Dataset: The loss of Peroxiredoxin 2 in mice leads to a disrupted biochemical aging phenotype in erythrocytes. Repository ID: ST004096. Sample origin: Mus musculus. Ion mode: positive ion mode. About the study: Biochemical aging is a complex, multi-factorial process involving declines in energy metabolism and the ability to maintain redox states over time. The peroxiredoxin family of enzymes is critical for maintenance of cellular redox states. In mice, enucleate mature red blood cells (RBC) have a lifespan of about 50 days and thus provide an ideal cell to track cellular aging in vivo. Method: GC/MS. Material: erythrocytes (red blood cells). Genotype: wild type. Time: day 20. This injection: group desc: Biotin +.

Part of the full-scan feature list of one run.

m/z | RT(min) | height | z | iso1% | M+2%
239.3 | 6.92 | 1.2e5 | - | - | -
86.1 | 6.92 | 7.5e4 | - | - | -
167.2 | 6.92 | 7.5e4 | - | - | -
192.3 | 6.92 | 6.0e4 | - | - | -
299.4 | 6.94 | 8.7e4 | 1 | 34 | -
120.1 | 6.96 | 7.2e4 | - | - | -
221.2 | 6.96 | 1.5e5 | - | - | -
206.3 | 6.96 | 1.2e5 | - | - | -
208.1 | 6.96 | 1.6e5 | - | - | -
281.1 | 7.01 | 1.1e5 | - | - | -
146.3 | 7.01 | 8.0e4 | - | - | -
193.2 | 7.02 | 6.9e4 | - | - | -
206.4 | 7.03 | 9.4e4 | - | - | -
131.1 | 7.03 | 8.2e4 | - | - | -
172.2 | 7.04 | 1.8e5 | - | - | -
100.2 | 7.04 | 9.9e4 | - | - | -
149.1 | 7.04 | 8.3e4 | - | - | -
115.2 | 7.04 | 6.5e4 | - | - | -
59.0 | 7.04 | 6.3e4 | - | - | -
58.1 | 7.04 | 1.4e5 | - | - | -
98.2 | 7.04 | 9.7e4 | - | - | -
114.9 | 7.04 | 8.9e4 | - | - | -
86.2 | 7.04 | 6.4e4 | - | - | -
68.7 | 7.04 | 6.1e4 | - | - | -
126.2 | 7.04 | 1.3e5 | - | - | -
71.4 | 7.04 | 7.7e4 | - | - | -
192.1 | 7.04 | 6.8e4 | - | - | -
146.5 | 7.08 | 1.6e5 | - | - | -
155.3 | 7.08 | 6.4e4 | - | - | -
69.0 | 7.08 | 1.6e5 | - | - | -
54.1 | 7.09 | 6.1e4 | - | - | -
68.1 | 7.10 | 1.0e5 | - | - | -
70.2 | 7.10 | 8.7e4 | - | - | -
296.0 | 7.10 | 8.2e4 | - | - | -
82.3 | 7.10 | 7.2e4 | - | - | -
96.9 | 7.10 | 6.1e4 | - | - | -
56.1 | 7.10 | 2.6e5 | - | - | -
111.2 | 7.10 | 1.7e5 | - | - | -
110.1 | 7.10 | 1.0e5 | - | - | -
120.0 | 7.10 | 7.0e4 | - | - | -
55.2 | 7.10 | 6.5e4 | - | - | -
69.2 | 7.11 | 1.4e5 | - | - | -
292.2 | 7.11 | 1.4e5 | - | - | -
101.1 | 7.11 | 1.1e5 | - | - | -
100.1 | 7.11 | 1.1e5 | - | - | -
76.1 | 7.11 | 8.8e4 | - | - | -
145.7 | 7.11 | 6.7e4 | - | - | -
116.1 | 7.11 | 6.1e4 | - | - | -
291.1 | 7.11 | 1.9e5 | - | - | -
221.1 | 7.11 | 1.5e5 | - | - | -
281.2 | 7.11 | 1.4e5 | - | - | -
57.1 | 7.11 | 1.2e5 | - | - | -
133.1 | 7.11 | 1.1e5 | - | - | -
202.2 | 7.11 | 9.0e4 | - | - | -
72.3 | 7.12 | 2.6e5 | - | - | -
57.4 | 7.12 | 9.0e4 | - | - | -
58.2 | 7.12 | 8.1e4 | - | - | -
206.6 | 7.16 | 1.2e5 | - | - | -
148.1 | 7.16 | 8.3e4 | - | - | -
72.1 | 7.18 | 1.1e5 | - | - | -
77.2 | 7.18 | 6.9e4 | - | - | -
191.1 | 7.19 | 9.5e4 | - | - | -
86.1 | 7.20 | 1.1e5 | - | - | -
148.1 | 7.22 | 9.1e4 | - | - | -
192.2 | 7.23 | 6.6e4 | - | - | -
188.2 | 7.23 | 6.0e4 | - | - | -
281.4 | 7.24 | 1.0e5 | - | - | -
74.1 | 7.24 | 9.4e4 | - | - | -
282.2 | 7.25 | 1.8e5 | - | - | -
267.2 | 7.25 | 1.3e5 | 1 | 16 | -
97.4 | 7.25 | 1.1e5 | - | - | -
146.3 | 7.25 | 7.9e4 | - | - | -
193.2 | 7.25 | 6.2e4 | - | - | -
125.1 | 7.25 | 1.7e5 | 1 | 16 | 13
281.1 | 7.25 | 1.2e5 | - | - | -
213.1 | 7.25 | 1.2e5 | - | - | -
69.1 | 7.25 | 1.1e5 | - | - | -
56.1 | 7.25 | 9.3e4 | - | - | -
283.2 | 7.25 | 6.8e4 | - | - | -
190.4 | 7.26 | 7.1e4 | - | - | -
146.9 | 7.26 | 2.9e5 | - | - | -
112.1 | 7.26 | 1.3e5 | - | - | -
82.1 | 7.26 | 6.4e4 | - | - | -
68.4 | 7.27 | 6.4e4 | - | - | -
58.2 | 7.29 | 1.0e5 | - | - | -
131.1 | 7.29 | 7.2e4 | - | - | -
373.3 | 7.29 | 6.5e4 | 1 | 39 | -
191.2 | 7.30 | 9.3e4 | - | - | -
146.3 | 7.32 | 6.9e4 | - | - | -
66.0 | 7.32 | 6.7e4 | - | - | -
114.1 | 7.33 | 9.7e4 | - | - | -
69.1 | 7.33 | 6.6e4 | - | - | -
270.2 | 7.33 | 6.5e4 | - | - | -
86.1 | 7.35 | 1.3e5 | - | - | -
96.2 | 7.36 | 6.3e4 | - | - | -
206.6 | 7.36 | 1.3e5 | - | - | -
209.1 | 7.37 | 9.7e4 | - | - | -
191.2 | 7.37 | 8.0e4 | - | - | -
244.2 | 7.39 | 2.0e5 | 1 | 19 | -
75.0 | 7.40 | 2.1e5 | - | - | -
59.0 | 7.40 | 6.2e4 | - | - | -
132.9 | 7.41 | 6.4e4 | - | - | -
74.2 | 7.41 | 9.5e4 | - | - | -
56.2 | 7.41 | 9.1e4 | - | - | -
149.1 | 7.41 | 6.9e4 | - | - | -
69.3 | 7.41 | 6.8e4 | - | - | -
55.1 | 7.41 | 6.5e4 | - | - | -
72.0 | 7.43 | 8.6e4 | - | - | -
120.1 | 7.43 | 6.6e4 | - | - | -
133.1 | 7.45 | 7.7e4 | - | - | -
96.2 | 7.47 | 7.9e4 | - | - | -
281.2 | 7.48 | 9.9e4 | - | - | -
76.1 | 7.48 | 8.2e4 | - | - | -
191.1 | 7.49 | 8.4e4 | - | - | -
72.2 | 7.50 | 1.0e5 | - | - | -
206.3 | 7.50 | 8.1e4 | - | - | -
241.4 | 7.50 | 1.1e5 | - | - | -
241.2 | 7.51 | 1.0e5 | - | - | -
145.2 | 7.52 | 6.3e4 | - | - | -
115.1 | 7.53 | 1.4e5 | - | - | -
282.3 | 7.56 | 6.1e4 | - | - | -
209.1 | 7.56 | 7.8e4 | - | - | -
145.6 | 7.57 | 6.4e4 | - | - | -
72.2 | 7.58 | 1.0e5 | - | - | -
133.1 | 7.59 | 6.7e4 | - | - | -
209.3 | 7.61 | 7.0e4 | - | - | -
281.4 | 7.62 | 6.3e4 | - | - | -
72.4 | 7.63 | 1.5e5 | - | - | -
86.3 | 7.63 | 7.0e4 | - | - | -
208.8 | 7.63 | 9.0e4 | - | - | -
148.2 | 7.64 | 9.0e4 | - | - | -
191.1 | 7.66 | 9.5e4 | - | - | -
206.7 | 7.66 | 1.5e5 | - | - | -
59.1 | 7.66 | 7.3e4 | - | - | -
72.1 | 7.67 | 1.4e5 | - | - | -
188.2 | 7.67 | 1.3e5 | - | - | -
146.2 | 7.67 | 7.1e4 | - | - | -
70.0 | 7.67 | 7.0e4 | - | - | -
230.1 | 7.67 | 1.7e5 | - | - | -
74.1 | 7.67 | 7.4e4 | - | - | -
76.0 | 7.67 | 7.1e4 | - | - | -
229.3 | 7.68 | 9.1e4 | - | - | -
163.1 | 7.68 | 1.6e5 | - | - | -
162.6 | 7.69 | 7.4e4 | - | - | -
208.8 | 7.69 | 6.1e4 | - | - | -
133.1 | 7.71 | 9.6e4 | - | - | -
149.2 | 7.73 | 9.9e4 | - | - | -
124.0 | 7.74 | 1.1e5 | - | - | -
71.1 | 7.75 | 2.7e5 | - | - | -
58.1 | 7.75 | 1.1e5 | - | - | -
206.4 | 7.75 | 7.8e4 | - | - | -
213.2 | 7.75 | 7.1e4 | - | - | -
148.0 | 7.75 | 8.7e4 | - | - | -
131.1 | 7.76 | 6.3e4 | - | - | -
146.2 | 7.76 | 1.2e5 | - | - | -
69.1 | 7.77 | 1.8e5 | - | - | -
120.1 | 7.79 | 7.6e4 | - | - | -
78.1 | 7.79 | 6.2e4 | - | - | -
280.8 | 7.81 | 9.2e4 | - | - | -
206.6 | 7.82 | 1.3e5 | - | - | -
209.2 | 7.82 | 1.0e5 | - | - | -
79.2 | 7.83 | 2.1e5 | 1 | 12 | -
69.1 | 7.83 | 1.4e5 | - | - | -
103.1 | 7.83 | 1.2e5 | - | - | -
117.1 | 7.83 | 1.2e5 | - | - | -
89.1 | 7.83 | 9.6e4 | - | - | -
188.4 | 7.83 | 8.5e4 | - | - | -
52.1 | 7.83 | 7.5e4 | - | - | -
84.1 | 7.83 | 6.7e4 | - | - | -
63.1 | 7.83 | 6.5e4 | - | - | -
78.1 | 7.83 | 2.9e5 | - | - | -
90.1 | 7.83 | 2.9e5 | - | - | -
65.1 | 7.83 | 2.9e5 | - | - | -
133.1 | 7.83 | 2.9e5 | - | - | -
77.0 | 7.83 | 2.6e5 | - | - | -
89.6 | 7.83 | 2.5e5 | - | - | -
283.1 | 7.83 | 1.6e5 | - | - | -
148.1 | 7.83 | 1.6e5 | - | - | -
56.2 | 7.83 | 1.5e5 | - | - | -
208.1 | 7.83 | 1.5e5 | - | - | -
51.1 | 7.83 | 1.3e5 | - | - | -
146.0 | 7.83 | 1.2e5 | - | - | -
115.2 | 7.83 | 1.1e5 | - | - | -
151.1 | 7.83 | 8.5e4 | - | - | -
149.1 | 7.83 | 8.5e4 | - | - | -
134.2 | 7.83 | 8.4e4 | - | - | -
484.3 | 7.83 | 6.9e4 | 1 | 29 | -
106.1 | 7.83 | 6.0e4 | - | - | -
168.0 | 7.84 | 1.7e5 | - | - | -
55.1 | 7.84 | 1.7e5 | - | - | -
104.2 | 7.84 | 1.6e5 | - | - | -
285.1 | 7.84 | 1.5e5 | 1 | 24 | 16
189.4 | 7.84 | 1.4e5 | - | - | -
369.2 | 7.84 | 1.4e5 | - | - | -
119.2 | 7.84 | 1.2e5 | - | - | -
267.1 | 7.84 | 1.2e5 | 1 | 24 | 27
221.2 | 7.84 | 1.1e5 | - | - | -
280.1 | 7.84 | 9.2e4 | - | - | -
308.1 | 7.84 | 8.5e4 | - | - | -
249.2 | 7.84 | 8.2e4 | - | - | -
205.2 | 7.84 | 7.5e4 | - | - | -
265.4 | 7.84 | 7.5e4 | - | - | -
211.1 | 7.84 | 7.4e4 | - | - | -
76.2 | 7.84 | 6.6e4 | - | - | -
193.2 | 7.84 | 6.2e4 | - | - | -
146.6 | 7.84 | 2.1e5 | - | - | -
265.1 | 7.84 | 7.5e4 | - | - | -
66.1 | 7.85 | 9.6e4 | - | - | -
170.1 | 7.86 | 1.5e5 | - | - | -
170.5 | 7.87 | 8.1e4 | - | - | -
149.2 | 7.88 | 1.0e5 | 1 | 16 | -
206.2 | 7.88 | 6.8e4 | - | - | -
66.2 | 7.88 | 6.4e4 | - | - | -
72.5 | 7.88 | 2.6e5 | - | - | -
133.1 | 7.88 | 1.1e5 | - | - | -
233.2 | 7.88 | 9.8e4 | - | - | -
245.2 | 7.88 | 9.5e4 | - | - | -
189.3 | 7.88 | 9.5e4 | - | - | -
146.1 | 7.88 | 8.9e4 | - | - | -
55.2 | 7.88 | 7.7e4 | - | - | -
101.2 | 7.88 | 6.9e4 | - | - | -
72.0 | 7.89 | 1.9e5 | - | - | -
74.1 | 7.89 | 1.6e5 | - | - | -
190.2 | 7.89 | 6.7e4 | - | - | -
145.3 | 7.89 | 6.3e4 | - | - | -
148.8 | 7.89 | 8.6e4 | - | - | -
341.1 | 7.89 | 7.8e4 | - | - | -
86.1 | 7.90 | 6.1e4 | - | - | -
206.0 | 7.91 | 8.6e4 | - | - | -
74.1 | 7.95 | 7.4e4 | - | - | -
206.2 | 7.95 | 8.6e4 | - | - | -
95.8 | 7.95 | 7.1e4 | - | - | -
280.9 | 7.95 | 8.1e4 | - | - | -
59.1 | 7.96 | 6.3e4 | - | - | -
69.0 | 7.97 | 9.3e4 | - | - | -
209.1 | 7.98 | 9.1e4 | - | - | -
191.1 | 7.99 | 9.6e4 | - | - | -
149.1 | 7.99 | 7.5e4 | - | - | -
146.5 | 7.99 | 9.5e4 | - | - | -
206.1 | 8.00 | 6.4e4 | - | - | -
120.0 | 8.01 | 8.6e4 | - | - | -
96.1 | 8.02 | 6.4e4 | - | - | -
281.1 | 8.05 | 9.2e4 | - | - | -
206.3 | 8.07 | 6.2e4 | - | - | -
76.8 | 8.07 | 1.8e5 | - | - | -
209.1 | 8.07 | 8.3e4 | - | - | -
178.2 | 8.07 | 8.0e4 | - | - | -
193.3 | 8.08 | 2.0e5 | - | - | -
180.2 | 8.08 | 1.9e5 | 1 | 17 | 13
148.1 | 8.08 | 1.7e5 | - | - | -
271.2 | 8.08 | 1.6e5 | 1 | 20 | -
146.1 | 8.08 | 1.5e5 | - | - | -
59.1 | 8.08 | 1.5e5 | - | - | -
194.0 | 8.08 | 1.4e5 | - | - | -
192.3 | 8.08 | 1.2e5 | - | - | -
133.2 | 8.08 | 1.2e5 | - | - | -
149.1 | 8.08 | 1.0e5 | - | - | -
298.1 | 8.08 | 8.1e4 | - | - | -
58.1 | 8.08 | 7.9e4 | - | - | -
91.1 | 8.08 | 7.3e4 | - | - | -
57.1 | 8.08 | 6.6e4 | - | - | -
221.1 | 8.08 | 6.4e4 | 1 | 26 | -
151.3 | 8.08 | 6.3e4 | - | - | -
72.2 | 8.08 | 2.7e5 | - | - | -
76.1 | 8.08 | 1.8e5 | - | - | -
208.1 | 8.08 | 1.5e5 | - | - | -
71.1 | 8.08 | 1.3e5 | - | - | -
103.0 | 8.08 | 1.2e5 | - | - | -
135.3 | 8.08 | 6.1e4 | - | - | -
281.2 | 8.10 | 1.1e5 | - | - | -
66.0 | 8.10 | 7.3e4 | - | - | -
218.1 | 8.12 | 1.4e5 | - | - | -
100.1 | 8.12 | 8.2e4 | - | - | -
147.9 | 8.15 | 1.1e5 | - | - | -
96.1 | 8.15 | 7.0e4 | - | - | -
142.2 | 8.15 | 6.2e4 | - | - | -
58.2 | 8.15 | 1.2e5 | - | - | -
258.2 | 8.15 | 2.8e5 | 1 | 13 | -
72.0 | 8.15 | 2.2e5 | - | - | -
154.1 | 8.15 | 1.2e5 | - | - | -
259.2 | 8.15 | 1.2e5 | - | - | -
71.0 | 8.15 | 6.6e4 | - | - | -
111.9 | 8.15 | 6.1e4 | - | - | -
66.1 | 8.15 | 6.0e4 | - | - | -
133.1 | 8.16 | 1.2e5 | - | - | -
191.1 | 8.16 | 9.4e4 | - | - | -
102.9 | 8.16 | 7.3e4 | - | - | -
59.1 | 8.16 | 1.4e5 | - | - | -
71.5 | 8.16 | 1.2e5 | - | - | -
209.1 | 8.19 | 6.8e4 | - | - | -
206.4 | 8.20 | 1.3e5 | - | - | -
314.2 | 8.22 | 2.7e5 | 1 | 16 | 12
71.9 | 8.22 | 9.0e4 | - | - | -
171.2 | 8.23 | 7.2e4 | - | - | -
69.1 | 8.23 | 8.3e4 | - | - | -
447.3 | 8.24 | 9.0e4 | 1 | 31 | -
132.7 | 8.26 | 7.9e4 | - | - | -
146.2 | 8.27 | 9.8e4 | - | - | -
206.6 | 8.28 | 1.4e5 | - | - | -
281.2 | 8.29 | 9.3e4 | - | - | -
74.0 | 8.29 | 6.0e4 | - | - | -
221.2 | 8.29 | 1.6e5 | - | - | -
69.0 | 8.30 | 1.0e5 | - | - | -
148.1 | 8.30 | 9.3e4 | - | - | -
263.4 | 8.31 | 1.2e5 | - | - | -
149.1 | 8.32 | 6.7e4 | - | - | -
77.3 | 8.33 | 7.7e4 | - | - | -
74.3 | 8.34 | 8.6e4 | - | - | -
206.4 | 8.37 | 1.2e5 | - | - | -
281.1 | 8.37 | 1.0e5 | - | - | -
103.1 | 8.39 | 6.3e4 | - | - | -
133.1 | 8.39 | 1.1e5 | - | - | -
100.1 | 8.39 | 8.2e4 | - | - | -
115.1 | 8.39 | 2.6e5 | - | - | -
205.2 | 8.39 | 6.8e4 | - | - | -
59.1 | 8.40 | 6.8e4 | - | - | -
191.1 | 8.41 | 8.2e4 | - | - | -
86.2 | 8.41 | 6.7e4 | - | - | -
119.2 | 8.42 | 7.4e4 | - | - | -
209.4 | 8.43 | 6.4e4 | - | - | -
208.2 | 8.44 | 1.1e5 | - | - | -
209.1 | 8.44 | 1.1e5 | - | - | -
74.1 | 8.45 | 7.3e4 | - | - | -
208.1 | 8.46 | 1.2e5 | - | - | -
76.6 | 8.46 | 8.7e4 | - | - | -
133.1 | 8.47 | 8.9e4 | 1 | 15 | -
221.1 | 8.47 | 6.0e4 | - | - | -
191.1 | 8.48 | 7.9e4 | - | - | -
260.2 | 8.48 | 2.0e5 | - | - | -
261.2 | 8.49 | 7.0e4 | - | - | -
56.2 | 8.49 | 6.0e4 | - | - | -
281.1 | 8.51 | 8.9e4 | - | - | -
133.1 | 8.51 | 7.7e4 | - | - | -
214.1 | 8.52 | 6.8e4 | - | - | -
206.6 | 8.53 | 1.5e5 | - | - | -
72.5 | 8.54 | 1.9e5 | - | - | -
74.1 | 8.56 | 6.8e4 | - | - | -
146.3 | 8.56 | 1.0e5 | - | - | -
72.2 | 8.58 | 9.9e4 | - | - | -
148.3 | 8.58 | 7.0e4 | - | - | -
77.1 | 8.60 | 1.0e5 | - | - | -
149.3 | 8.61 | 8.6e4 | - | - | -
96.1 | 8.62 | 7.4e4 | - | - | -
74.3 | 8.62 | 8.5e4 | - | - | -
191.1 | 8.63 | 1.1e5 | - | - | -
146.2 | 8.63 | 1.0e5 | - | - | -
96.1 | 8.64 | 9.1e4 | - | - | -
280.9 | 8.64 | 8.5e4 | - | - | -
208.2 | 8.66 | 1.3e5 | - | - | -
281.3 | 8.66 | 9.6e4 | - | - | -
369.2 | 8.67 | 1.1e5 | - | - | -
76.8 | 8.67 | 7.0e4 | - | - | -
217.1 | 8.67 | 9.2e4 | - | - | -
209.2 | 8.67 | 6.8e4 | - | - | -
299.2 | 8.68 | 1.3e5 | - | - | -
133.1 | 8.68 | 8.0e4 | - | - | -
55.2 | 8.68 | 6.3e4 | - | - | -
225.2 | 8.68 | 6.0e4 | - | - | -
206.5 | 8.68 | 1.2e5 | - | - | -
210.3 | 8.69 | 6.6e4 | - | - | -
211.1 | 8.70 | 1.9e5 | - | - | -
212.3 | 8.70 | 9.7e4 | - | - | -
72.3 | 8.70 | 9.5e4 | - | - | -
76.1 | 8.70 | 6.7e4 | - | - | -
226.3 | 8.70 | 6.1e4 | - | - | -
212.0 | 8.71 | 7.7e4 | - | - | -
74.1 | 8.72 | 9.5e4 | - | - | -
206.0 | 8.73 | 8.7e4 | - | - | -
206.6 | 8.74 | 1.2e5 | - | - | -
146.7 | 8.74 | 1.5e5 | - | - | -
193.0 | 8.76 | 6.9e4 | - | - | -
77.1 | 8.76 | 1.3e5 | - | - | -
280.9 | 8.76 | 1.1e5 | - | - | -
221.2 | 8.76 | 8.0e4 | - | - | -
71.9 | 8.77 | 8.4e4 | - | - | -
72.3 | 8.79 | 1.1e5 | - | - | -
70.1 | 8.80 | 2.7e5 | 1 | 12 | -
69.1 | 8.80 | 8.2e4 | - | - | -
99.7 | 8.80 | 8.0e4 | - | - | -
115.1 | 8.80 | 6.7e4 | - | - | -
66.0 | 8.81 | 7.3e4 | - | - | -
133.0 | 8.83 | 9.6e4 | - | - | -
149.1 | 8.83 | 8.8e4 | - | - | -
55.1 | 8.83 | 8.7e4 | - | - | -
72.2 | 8.83 | 1.9e5 | - | - | -
156.2 | 8.83 | 1.7e5 | - | - | -
230.2 | 8.83 | 1.4e5 | - | - | -
56.1 | 8.83 | 1.4e5 | - | - | -
84.1 | 8.83 | 1.1e5 | - | - | -
59.1 | 8.83 | 9.2e4 | - | - | -
348.1 | 8.83 | 8.5e4 | - | - | -
244.1 | 8.83 | 7.5e4 | - | - | -
100.1 | 8.83 | 7.1e4 | - | - | -
127.1 | 8.83 | 7.1e4 | - | - | -
231.4 | 8.83 | 6.3e4 | - | - | -
148.1 | 8.83 | 1.4e5 | - | - | -
206.5 | 8.83 | 1.1e5 | - | - | -
146.1 | 8.83 | 8.6e4 | - | - | -
71.3 | 8.83 | 8.3e4 | - | - | -
157.1 | 8.83 | 7.0e4 | - | - | -
